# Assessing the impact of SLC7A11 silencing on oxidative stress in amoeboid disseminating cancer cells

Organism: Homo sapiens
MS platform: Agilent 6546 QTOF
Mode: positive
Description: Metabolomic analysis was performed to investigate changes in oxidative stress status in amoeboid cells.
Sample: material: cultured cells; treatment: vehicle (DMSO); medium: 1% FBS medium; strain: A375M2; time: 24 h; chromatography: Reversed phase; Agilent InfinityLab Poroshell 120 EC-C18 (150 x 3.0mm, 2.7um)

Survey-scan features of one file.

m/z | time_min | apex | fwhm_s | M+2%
221.017 | 4.51 | 1.6e4 | 8 | -
226.044 | 4.52 | 5.2e3 | 18 | -
126.127 | 4.54 | 8.6e3 | 29 | -
254.185 | 4.56 | 3.3e4 | 18 | -
129.138 | 4.57 | 3.0e4 | 32 | -
136.930 | 4.57 | 1.4e4 | 39 | -
361.183 | 4.57 | 6.1e3 | 16 | -
302.890 | 4.59 | 9.1e3 | 45 | -
218.938 | 4.66 | 1.4e4 | 142 | -
366.039 | 4.72 | 8.7e3 | 35 | -
185.100 | 4.77 | 2.7e4 | 39 | -
275.060 | 4.79 | 2.8e4 | 32 | -
412.848 | 4.79 | 4.8e3 | 6 | -
157.096 | 4.82 | 2.2e4 | 31 | -
322.075 | 4.82 | 6.4e3 | 27 | -
320.851 | 4.82 | 4.9e3 | 36 | -
128.070 | 4.86 | 2.5e4 | 32 | -
213.086 | 4.86 | 1.4e4 | 38 | -
360.022 | 4.86 | 9.8e3 | 35 | -
466.987 | 4.87 | 8.0e3 | 32 | -
488.969 | 4.87 | 5.4e3 | 20 | -
132.065 | 4.89 | 4.9e3 | 22 | -
167.081 | 4.91 | 9.6e3 | 32 | -
214.927 | 4.92 | 9.3e3 | 19 | -
278.905 | 4.92 | 6.0e3 | 119 | -
445.006 | 4.94 | 1.4e4 | 37 | -
482.953 | 4.94 | 7.1e3 | 29 | -
535.985 | 5.06 | 7.9e3 | 40 | -
174.877 | 5.07 | 5.9e3 | 85 | -
252.864 | 5.12 | 7.2e3 | 126 | -
253.089 | 5.17 | 5.1e3 | 12 | -
348.068 | 5.19 | 1.3e4 | 5 | -
271.125 | 5.19 | 5.3e3 | 4 | -
204.062 | 5.21 | 1.3e4 | 20 | -
166.057 | 5.21 | 9.9e3 | 23 | -
340.269 | 5.21 | 9.2e3 | 8 | -
226.044 | 5.21 | 8.5e3 | 24 | -
117.057 | 5.21 | 6.7e3 | 17 | -
105.044 | 5.22 | 1.5e4 | 25 | -
137.059 | 5.22 | 1.2e4 | 26 | -
109.064 | 5.22 | 1.1e4 | 25 | -
126.936 | 5.22 | 1.0e4 | 23 | -
395.990 | 5.22 | 9.6e3 | 25 | -
165.062 | 5.22 | 7.3e3 | 30 | -
288.971 | 5.22 | 5.8e3 | 8 | -
342.895 | 5.24 | 1.2e4 | 8 | -
128.985 | 5.24 | 8.6e3 | 7 | -
326.929 | 5.24 | 8.6e3 | 8 | -
348.911 | 5.24 | 7.8e3 | 7 | -
326.917 | 5.24 | 6.4e3 | 9 | -
118.064 | 5.26 | 1.3e4 | 26 | -
103.053 | 5.26 | 1.3e4 | 22 | 12
304.948 | 5.26 | 1.1e4 | 8 | -
121.064 | 5.27 | 2.6e4 | 21 | -
134.026 | 5.27 | 7.8e3 | 26 | -
417.971 | 5.27 | 5.3e3 | 24 | -
195.075 | 5.27 | 5.0e3 | 58 | -
107.048 | 5.29 | 1.7e4 | 22 | -
123.051 | 5.31 | 1.4e4 | 29 | -
258.108 | 5.31 | 6.7e3 | 49 | -
396.886 | 5.34 | 4.8e3 | 17 | -
198.036 | 5.37 | 1.1e4 | 6 | -
389.964 | 5.37 | 9.0e3 | 9 | -
327.078 | 5.42 | 1.3e4 | 42 | -
450.809 | 5.46 | 8.2e3 | 65 | -
410.816 | 5.46 | 6.9e3 | 94 | -
298.869 | 5.47 | 1.4e4 | 47 | -
258.881 | 5.47 | 7.6e3 | 104 | -
199.070 | 5.47 | 6.4e3 | 30 | -
282.891 | 5.47 | 5.7e3 | 42 | -
241.153 | 5.47 | 5.6e3 | 34 | -
252.872 | 5.47 | 5.3e3 | 11 | -
116.941 | 5.49 | 2.5e4 | 119 | -
626.768 | 5.51 | 5.4e3 | 51 | -
102.942 | 5.52 | 6.0e3 | 72 | -
434.843 | 5.54 | 1.4e4 | 99 | -
117.930 | 5.54 | 1.1e4 | 118 | -
118.927 | 5.56 | 6.3e3 | 133 | -
196.916 | 5.57 | 1.1e4 | 117 | -
218.888 | 5.57 | 1.0e4 | 127 | -
428.827 | 5.59 | 2.6e4 | 104 | -
230.889 | 5.59 | 1.0e4 | 116 | -
610.804 | 5.59 | 7.1e3 | 89 | -
396.887 | 5.59 | 6.1e3 | 36 | -
150.056 | 5.61 | 6.4e3 | 21 | -
104.052 | 5.61 | 5.7e3 | 11 | -
454.319 | 5.61 | 5.6e3 | 21 | -
102.925 | 5.62 | 2.9e4 | 116 | -
133.031 | 5.62 | 8.7e3 | 14 | -
396.897 | 5.62 | 5.5e3 | 46 | -
394.849 | 5.62 | 5.2e3 | 48 | -
204.122 | 5.64 | 3.1e4 | 13 | -
444.799 | 5.66 | 6.0e3 | 71 | -
180.929 | 5.67 | 1.6e4 | 113 | -
198.939 | 5.69 | 2.5e4 | 111 | -
242.916 | 5.69 | 1.1e4 | 110 | -
212.879 | 5.69 | 5.5e3 | 82 | -
456.825 | 5.71 | 7.7e3 | 106 | -
218.910 | 5.71 | 5.4e3 | 114 | -
922.003 | 5.72 | 5.4e3 | 95 | -
272.134 | 5.74 | 1.1e4 | 10 | -
121.050 | 5.74 | 7.3e3 | 61 | -
272.159 | 5.79 | 3.2e4 | 20 | -
632.786 | 5.79 | 5.8e3 | 75 | -
398.873 | 5.79 | 5.2e3 | 102 | -
352.908 | 5.81 | 1.0e4 | 39 | -
223.069 | 5.81 | 6.8e3 | 37 | -
412.860 | 5.82 | 2.5e4 | 97 | -
372.869 | 5.82 | 8.1e3 | 96 | -
176.979 | 5.82 | 5.4e3 | 52 | -
273.162 | 5.84 | 5.2e3 | 22 | -
255.131 | 5.86 | 8.2e3 | 14 | -
396.892 | 5.89 | 5.4e3 | 8 | -
209.126 | 5.91 | 2.0e4 | 22 | -
214.927 | 5.92 | 1.6e4 | 76 | -
374.902 | 5.94 | 1.2e4 | 99 | 36
210.104 | 5.97 | 5.1e3 | 18 | -
640.939 | 5.99 | 7.3e3 | 10 | -
486.958 | 6.01 | 1.1e4 | 18 | -
449.002 | 6.01 | 8.6e3 | 13 | -
502.925 | 6.01 | 7.8e3 | 14 | -
662.919 | 6.01 | 5.7e3 | 13 | -
464.978 | 6.02 | 3.2e4 | 14 | -
223.072 | 6.02 | 1.3e4 | 17 | -
273.038 | 6.04 | 2.3e4 | 16 | 23
152.037 | 6.04 | 2.0e4 | 14 | -
405.025 | 6.04 | 7.0e3 | 12 | -
209.058 | 6.04 | 5.8e3 | 11 | -
470.994 | 6.04 | 5.2e3 | 13 | -
492.975 | 6.04 | 5.0e3 | 12 | -
449.013 | 6.06 | 5.3e3 | 15 | -
470.984 | 6.06 | 5.0e3 | 15 | -
200.937 | 6.07 | 5.6e3 | 83 | -
154.964 | 6.09 | 1.2e4 | 54 | -
465.981 | 6.09 | 8.0e3 | 28 | -
414.839 | 6.11 | 6.4e3 | 110 | -
428.034 | 6.12 | 1.8e4 | 29 | -
140.949 | 6.12 | 1.1e4 | 102 | -
362.983 | 6.12 | 5.7e3 | 74 | -
136.061 | 6.16 | 2.5e4 | 34 | -
252.143 | 6.16 | 1.0e4 | 81 | -
450.016 | 6.16 | 9.3e3 | 31 | -
110.975 | 6.17 | 1.6e4 | 57 | -
604.789 | 6.17 | 8.0e3 | 93 | -
330.927 | 6.19 | 2.1e4 | 47 | -
226.127 | 6.22 | 1.2e4 | 30 | -
314.950 | 6.22 | 4.8e3 | 44 | -
368.874 | 6.24 | 1.3e4 | 49 | -
136.023 | 6.24 | 4.9e3 | 48 | -
236.909 | 6.24 | 4.9e3 | 23 | -
352.897 | 6.26 | 6.0e3 | 15 | -
273.137 | 6.26 | 4.9e3 | 16 | -
396.889 | 6.32 | 6.3e3 | 10 | -
566.843 | 6.34 | 1.1e4 | 86 | -
590.958 | 6.34 | 5.0e3 | 17 | -
102.054 | 6.37 | 9.6e3 | 16 | -
223.067 | 6.39 | 2.7e4 | 13 | -
245.050 | 6.39 | 9.5e3 | 13 | -
201.086 | 6.41 | 3.1e4 | 13 | -
414.995 | 6.41 | 1.7e4 | 16 | -
237.083 | 6.41 | 1.4e4 | 94 | -
436.977 | 6.41 | 6.7e3 | 15 | -
239.032 | 6.42 | 7.4e3 | 12 | -
363.091 | 6.47 | 1.2e4 | 14 | -
202.923 | 6.47 | 1.1e4 | 111 | -
414.843 | 6.47 | 5.1e3 | 12 | -
239.034 | 6.47 | 4.9e3 | 5 | -
352.933 | 6.47 | 4.8e3 | 67 | -
246.933 | 6.49 | 1.0e4 | 139 | -
341.109 | 6.49 | 8.1e3 | 13 | -
256.110 | 6.49 | 7.8e3 | 13 | -
376.892 | 6.52 | 7.6e3 | 103 | -
588.821 | 6.54 | 7.5e3 | 93 | -
215.015 | 6.58 | 1.1e4 | 11 | -
118.946 | 6.58 | 6.7e3 | 16 | -
406.943 | 6.61 | 1.5e4 | 15 | -
214.926 | 6.61 | 1.4e4 | 42 | -
444.890 | 6.61 | 6.1e3 | 13 | -
428.924 | 6.61 | 6.0e3 | 13 | -
211.106 | 6.61 | 5.6e3 | 23 | -
230.980 | 6.63 | 5.0e3 | 12 | -
210.104 | 6.64 | 6.9e3 | 33 | -
396.895 | 6.68 | 7.1e3 | 40 | -
152.056 | 6.71 | 7.0e3 | 18 | -
228.083 | 6.71 | 5.9e3 | 6 | -
127.072 | 6.71 | 5.7e3 | 57 | -
686.094 | 6.73 | 2.8e4 | 5 | -
428.034 | 6.73 | 2.3e4 | 4 | -
542.065 | 6.73 | 1.8e4 | 5 | -
112.050 | 6.73 | 1.8e4 | 5 | -
564.047 | 6.73 | 1.7e4 | 4 | -
465.981 | 6.73 | 1.5e4 | 4 | -
271.125 | 6.73 | 1.5e4 | 5 | -
465.205 | 6.73 | 1.3e4 | 4 | -
862.057 | 6.73 | 1.3e4 | 4 | -
524.054 | 6.73 | 1.2e4 | 4 | -
200.138 | 6.73 | 1.2e4 | 5 | -
755.975 | 6.73 | 9.2e3 | 4 | -
840.074 | 6.73 | 8.9e3 | 4 | -
348.068 | 6.73 | 8.4e3 | 4 | -
